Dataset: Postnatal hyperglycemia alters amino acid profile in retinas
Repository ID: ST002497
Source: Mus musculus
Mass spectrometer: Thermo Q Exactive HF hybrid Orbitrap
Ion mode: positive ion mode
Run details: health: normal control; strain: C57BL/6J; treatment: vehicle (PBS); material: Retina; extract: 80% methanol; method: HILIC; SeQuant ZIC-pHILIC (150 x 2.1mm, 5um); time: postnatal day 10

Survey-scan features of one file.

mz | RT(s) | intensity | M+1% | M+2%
151.0963 | 10 | 1.1e5 | - | -
233.9145 | 10 | 9.9e4 | - | -
100.0762 | 10 | 9.7e4 | - | -
102.0918 | 10 | 8.2e4 | - | -
111.0557 | 10 | 7.9e4 | - | -
228.2320 | 10 | 7.3e4 | - | -
218.1537 | 10 | 7.0e4 | - | -
83.0746 | 10 | 6.9e4 | - | -
114.0450 | 10 | 6.7e4 | 16 | -
200.1835 | 10 | 5.0e4 | - | -
180.0442 | 10 | 4.7e4 | - | -
97.0402 | 10 | 4.6e4 | - | -
117.1025 | 10 | 4.5e4 | - | -
238.1645 | 10 | 4.3e4 | - | -
252.1801 | 10 | 3.9e4 | - | -
89.0716 | 10 | 3.8e4 | - | -
129.0660 | 10 | 3.6e4 | - | -
216.1591 | 10 | 3.3e4 | - | -
193.1432 | 10 | 3.3e4 | - | -
202.1435 | 11 | 9.2e4 | - | -
74.0859 | 11 | 3.4e4 | - | -
123.0555 | 13 | 7.3e4 | - | -
167.1065 | 13 | 5.5e4 | - | -
185.1170 | 13 | 3.8e4 | - | -
235.9127 | 15 | 9.0e4 | - | -
536.1656 | 17 | 6.8e4 | 34 | 27
84.0450 | 19 | 4.0e4 | - | -
274.9099 | 19 | 3.4e4 | - | -
296.9179 | 19 | 3.3e4 | - | -
170.0963 | 19 | 3.3e4 | - | -
83.0749 | 20 | 3.5e4 | - | -
127.0728 | 21 | 1.5e5 | - | -
163.1328 | 23 | 2.4e5 | 7 | -
104.1074 | 23 | 5.2e4 | - | -
303.2163 | 23 | 5.0e4 | - | -
202.1799 | 23 | 3.3e4 | - | -
114.0916 | 27 | 4.1e5 | - | -
212.0326 | 30 | 3.3e4 | - | -
400.8872 | 32 | 3.5e4 | - | -
215.0764 | 46 | 3.3e4 | - | -
